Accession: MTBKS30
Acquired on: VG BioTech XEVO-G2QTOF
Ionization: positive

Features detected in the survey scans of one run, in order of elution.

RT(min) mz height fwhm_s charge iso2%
0.90 97.027 4.2e2 2 - -
0.90 81.033 3.2e2 2 - -
0.90 455.114 5.4e2 1 - -
0.90 176.099 7.2e2 1 - -
0.90 357.251 3.8e2 1 - -
0.90 173.020 3.6e2 2 - -
0.90 324.016 4.9e2 2 - -
0.90 139.060 3.9e2 0 - -
0.90 158.961 7.4e2 2 - -
0.90 324.012 6.5e2 1 - -
0.90 143.082 6.1e2 1 - -
0.90 174.887 4.2e2 1 - -
0.91 144.100 3.4e2 1 - -
0.91 128.950 5.0e2 2 - -
0.91 215.972 3.6e2 1 - -
0.92 147.071 5.3e2 1 - -
0.92 130.966 5.2e2 2 - -
0.92 174.074 3.4e2 1 - -
0.92 305.965 6.8e2 3 - -
0.92 233.980 4.2e2 3 - -
0.93 353.084 5.7e2 1 - -
0.93 157.011 6.1e2 2 - -
0.93 147.061 5.3e2 1 - -
0.93 335.987 4.0e2 1 - -
0.93 247.056 4.6e2 3 - -
0.93 476.155 4.2e2 1 - -
0.93 384.074 3.8e2 1 - -
0.93 491.183 3.6e2 1 - -
0.93 279.044 6.3e2 1 - -
0.93 543.127 5.7e2 1 - -
0.93 143.031 4.2e2 1 - -
0.93 174.038 4.1e2 2 - -
0.93 124.040 3.6e2 1 - -
0.94 268.087 3.5e2 0 - -
0.94 495.017 7.3e2 2 - -
0.94 739.163 6.4e2 1 1 -
0.94 836.133 5.6e2 1 - -
0.94 441.103 4.4e2 2 - -
0.94 577.106 3.7e2 1 - -
0.94 166.087 3.1e2 2 - -
0.94 306.004 7.6e2 2 1 -
0.94 204.085 5.3e2 2 - -
0.94 723.196 4.8e2 2 - -
0.94 106.050 3.1e2 1 - -
0.94 289.091 6.3e2 1 - -
0.94 441.093 4.5e2 1 - -
0.95 163.059 8.5e2 2 - -
0.95 134.044 8.3e2 3 - -
0.95 558.091 5.9e2 2 - -
0.95 95.049 4.4e2 2 - -
0.95 541.633 3.7e2 1 - -
0.95 225.020 3.4e2 1 - -
0.95 109.028 7.9e2 3 - -
0.95 157.018 5.9e2 2 - -
0.95 149.062 4.4e2 2 - -
0.95 572.070 4.4e2 2 - -
0.95 348.078 3.3e2 1 - -
0.95 228.051 7.4e2 2 - -
0.95 190.107 6.7e2 1 - -
0.95 370.086 5.6e2 1 - -
0.95 198.149 5.6e2 1 - -
0.95 558.080 5.0e2 1 - -
0.95 225.016 4.7e2 3 - -
0.95 102.055 3.4e2 2 - -
0.95 133.140 3.1e2 1 - -
0.95 576.091 8.2e2 2 - -
0.95 397.039 8.2e2 2 - -
0.95 410.016 5.9e2 1 - -
0.95 723.185 4.7e2 1 - -
0.95 384.089 4.2e2 2 - -
0.95 414.046 7.5e2 2 - -
0.95 143.035 4.4e2 3 - -
0.95 216.969 3.8e2 1 - -
0.95 102.090 3.4e2 2 - -
0.95 712.195 5.8e2 1 - -
0.95 486.030 4.5e2 2 - -
0.95 836.120 3.9e2 2 - -
0.95 494.009 3.7e2 4 - -
0.96 541.642 3.5e2 1 2 -
0.96 838.123 3.4e2 1 - -
0.96 294.008 4.2e2 1 - -
0.96 712.204 3.6e2 2 - -
0.96 324.015 3.2e2 2 - -
0.96 178.042 3.2e2 2 - -
0.96 233.057 8.4e2 1 - -
0.96 99.044 6.5e2 3 - -
0.96 370.081 6.2e2 1 - -
0.96 190.104 6.0e2 1 - -
0.96 335.077 5.9e2 2 - -
0.96 354.107 7.9e2 2 - -
0.96 541.139 6.5e2 1 - -
0.96 378.028 3.3e2 1 - -
0.96 198.147 7.3e2 1 1 -
0.96 175.024 5.3e2 2 - -
0.96 133.141 3.4e2 1 - -
0.97 162.021 8.1e2 2 - -
0.97 307.076 6.6e2 1 - -
0.97 246.062 5.3e2 1 - -
0.97 131.034 3.7e2 3 - -
0.97 664.130 3.5e2 1 - -
